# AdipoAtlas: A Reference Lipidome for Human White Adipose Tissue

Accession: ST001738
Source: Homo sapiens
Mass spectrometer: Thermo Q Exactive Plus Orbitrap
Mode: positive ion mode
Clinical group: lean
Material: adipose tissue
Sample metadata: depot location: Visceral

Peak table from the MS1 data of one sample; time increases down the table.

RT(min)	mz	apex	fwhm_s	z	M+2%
4.21	521.348	1.4e6	20	-	-
4.21	485.655	6.5e5	20	3	-
4.22	543.361	1.8e6	19	2	-
4.22	372.311	7.8e5	13	1	-
4.23	209.081	3.4e6	11	1	-
4.23	381.367	2.8e6	12	-	-
4.23	191.070	2.7e6	10	-	-
4.23	565.374	2.2e6	21	1	-
4.23	279.151	1.1e6	7	-	-
4.23	588.391	6.2e5	12	-	-
4.24	528.338	7.3e5	19	-	-
4.24	594.879	6.4e5	17	-	-
4.25	279.169	8.8e5	9	-	-
4.25	101.080	6.5e5	412	-	-
4.27	214.084	8.5e5	7	-	-
4.28	499.335	1.0e6	18	2	-
4.28	521.850	7.5e5	19	-	-
4.29	477.322	6.4e5	18	1	-
4.32	125.986	1.4e6	45	-	-
4.33	286.238	7.5e5	11	1	-
4.34	323.222	6.6e5	11	1	-
4.35	399.251	1.5e6	11	1	-
4.37	214.095	8.4e5	23	-	-
4.40	214.084	7.8e5	7	-	-
4.41	316.248	8.5e5	10	-	-
4.41	219.174	7.5e5	12	-	-
4.44	146.980	3.8e6	19	-	-
4.44	338.230	9.1e5	11	-	-
4.46	247.227	4.2e6	11	1	-
4.47	264.253	1.4e6	11	-	-
4.47	291.253	7.5e5	11	1	-
4.49	308.279	9.4e5	13	-	-
4.49	214.085	7.1e5	7	-	-
4.53	311.275	1.3e6	13	1	-
4.55	630.479	7.5e5	25	-	-
4.55	674.505	5.5e5	21	1	-
4.56	586.452	9.0e5	24	-	-
4.58	146.980	3.9e6	21	-	-
4.59	352.246	8.9e5	10	1	-
4.59	130.086	7.4e5	10	-	-
4.60	498.400	1.5e6	22	-	-
4.61	330.264	1.9e6	10	1	-
4.61	283.149	1.5e6	11	1	5
4.61	542.426	1.3e6	21	-	-
4.61	398.326	8.8e5	13	1	-
4.64	310.238	4.2e6	8	1	2
4.64	214.084	9.2e5	30	-	-
4.64	107.050	8.9e5	8	-	-
4.64	468.390	5.4e5	12	1	-
4.66	410.348	2.0e6	20	1	-
4.66	454.374	1.8e6	22	1	-
4.66	494.324	1.0e6	15	1	-
4.66	305.269	7.9e5	23	1	-
4.67	322.295	9.3e5	23	-	-
4.69	366.321	1.7e6	21	-	-
4.69	556.369	1.5e6	12	1	-
4.69	349.295	6.4e5	20	-	-
4.69	295.173	6.0e5	8	1	-
4.70	578.382	8.5e5	13	1	-
4.71	118.065	2.1e6	41	-	-
4.73	556.871	8.8e5	13	1	-
4.74	512.343	4.0e6	12	2	-
4.74	102.092	2.7e6	71	-	-
4.74	534.356	2.5e6	12	2	-
4.75	490.330	5.2e6	12	2	-
4.75	329.211	1.5e6	10	1	-
4.76	279.232	6.4e5	12	-	-
4.78	390.264	7.1e5	10	1	-
4.78	918.599	5.9e5	12	1	19
4.79	874.573	1.3e6	12	1	13
4.80	269.190	7.0e5	10	1	-
4.80	536.372	5.7e5	12	-	-
4.81	424.792	1.5e6	11	2	-
4.82	446.303	5.5e6	12	2	-
4.83	172.115	1.3e6	9	1	-
4.84	424.290	3.6e6	12	1	-
4.84	830.546	1.9e6	12	1	13
4.84	514.359	1.0e6	11	2	-
4.84	402.779	5.6e5	12	-	-
4.85	742.494	2.6e6	10	-	-
4.85	786.520	2.5e6	12	1	12
4.85	383.070	9.5e5	11	1	50
4.85	341.211	5.4e5	11	-	-
4.86	301.216	1.8e6	10	-	-
4.87	141.000	3.2e6	37	-	-
4.87	402.277	1.3e6	11	-	-
4.87	743.498	1.0e6	11	1	-
4.87	441.330	6.2e5	13	2	-
4.88	492.345	1.7e6	12	2	-
4.88	463.343	5.6e5	12	1	-
4.90	448.319	3.5e6	10	2	-
4.90	470.332	2.7e6	10	2	-
4.90	698.468	2.2e6	11	1	11
4.90	419.316	7.2e5	14	2	-
4.90	655.445	7.2e5	10	1	-
4.90	403.238	5.6e5	18	-	-
4.91	324.278	7.6e5	15	-	-
4.92	146.980	3.7e6	6	-	-
4.92	654.442	1.8e6	11	-	-
4.92	610.416	1.2e6	12	1	-
4.92	834.578	7.7e5	12	1	-
4.92	566.390	7.5e5	13	1	31
4.93	384.242	5.7e5	14	-	-
4.95	426.306	3.6e6	9	2	-
4.96	118.065	2.3e6	6	-	-
4.97	404.293	2.0e6	11	2	-
4.97	790.552	1.8e6	11	1	12
4.97	584.400	8.3e5	10	1	-
4.98	746.525	2.7e6	10	1	11
5.00	146.980	3.7e6	3	-	-
5.01	214.084	8.7e5	10	-	-
5.01	480.335	6.9e5	13	-	-
5.02	502.348	6.4e5	11	-	-
5.04	332.331	3.5e6	10	1	4
5.04	544.340	3.5e6	12	1	6
5.04	702.499	3.2e6	10	1	9
5.04	540.374	1.1e6	11	1	-
5.04	659.477	1.2e6	11	1	-
5.04	496.348	9.6e5	11	1	-
5.04	458.322	6.4e5	13	1	-
5.04	600.468	5.6e5	13	1	-
5.06	556.442	6.2e5	17	1	-
5.07	146.980	4.0e6	17	-	-
5.07	369.225	6.1e5	10	1	-
5.08	658.473	3.6e6	10	-	-
5.08	452.322	2.5e6	10	1	-
5.08	408.295	1.8e6	10	1	-
5.08	512.416	7.6e5	18	-	-
5.08	364.269	7.2e5	11	1	-
5.09	614.447	3.7e6	10	1	7
5.09	424.342	1.0e6	11	1	-
5.09	436.309	6.0e5	13	-	-
5.11	570.421	3.8e6	11	-	-
5.12	372.274	8.9e5	10	-	-
5.13	214.084	8.9e5	10	-	-
5.15	526.395	4.9e6	11	1	5
5.15	571.425	1.1e6	11	1	-
5.17	118.065	2.1e6	37	-	-
5.17	448.290	6.7e5	10	-	-
5.18	403.232	2.8e6	10	1	-
5.20	104.107	2.9e6	19	-	-
5.20	425.214	2.1e6	9	1	-
5.20	521.343	2.0e6	14	-	-
5.21	468.389	8.0e5	21	-	-
5.23	542.322	6.3e5	12	1	-
5.23	219.174	2.4e6	9	1	-
5.23	298.347	1.1e6	18	1	-
5.24	482.324	5.9e5	13	1	-
5.24	336.311	5.6e5	22	1	-
5.25	377.290	2.6e6	10	1	3
5.25	424.363	7.9e5	26	-	-
5.25	380.337	7.5e5	26	-	-
5.25	358.259	6.8e5	11	1	-
5.28	333.263	5.0e6	10	1	-
5.28	355.245	1.2e6	10	1	-
5.28	378.321	9.0e5	9	1	-
5.28	634.452	6.6e5	12	-	-
5.29	306.264	2.5e6	9	1	-
5.29	214.084	9.8e5	9	-	-
5.30	289.237	5.8e6	10	1	2
5.30	311.219	5.8e6	10	1	-
5.30	334.295	8.5e5	9	1	-
5.30	590.426	8.1e5	12	-	-
5.32	327.193	5.8e5	10	-	-
5.33	546.400	7.8e5	12	1	-
5.33	228.232	6.9e5	11	-	-
5.35	324.253	1.3e6	9	1	-
5.35	214.084	8.7e5	9	-	-
5.37	272.258	1.1e6	10	1	-
5.38	458.347	1.0e6	12	-	-
5.38	502.374	9.1e5	13	1	-
5.42	278.269	8.8e5	9	1	-
5.42	271.206	2.3e6	9	1	-
5.44	261.242	2.0e6	9	1	-
5.44	414.321	1.4e6	13	1	-
5.44	326.269	1.1e6	13	-	-
5.45	214.084	8.5e5	7	-	-
5.47	370.295	1.8e6	12	-	-
5.47	583.052	9.0e5	20	3	-
5.47	597.727	7.6e5	21	1	-
5.48	172.097	1.1e6	9	1	-
5.48	554.370	6.0e5	22	-	-
5.48	394.256	5.7e5	10	1	-
5.49	372.274	1.7e6	10	1	-
5.49	569.045	6.0e5	20	-	-
5.51	598.061	6.1e5	17	-	-
5.52	568.711	1.0e6	22	-	-
5.54	539.360	1.1e6	21	-	-
5.54	214.084	9.2e5	15	-	-
5.55	553.701	1.3e6	22	-	-
5.55	568.376	1.1e6	22	1	-
5.55	278.248	7.2e5	10	-	-
5.56	539.025	1.2e6	21	1	-
5.58	539.694	5.6e5	15	-	-
5.59	554.035	1.1e6	21	1	-
5.59	778.009	7.6e5	18	2	-
5.61	799.521	5.6e5	20	2	-
5.61	350.266	1.9e6	10	1	-
5.61	733.481	1.7e6	19	1	-
5.61	755.494	1.3e6	23	2	-
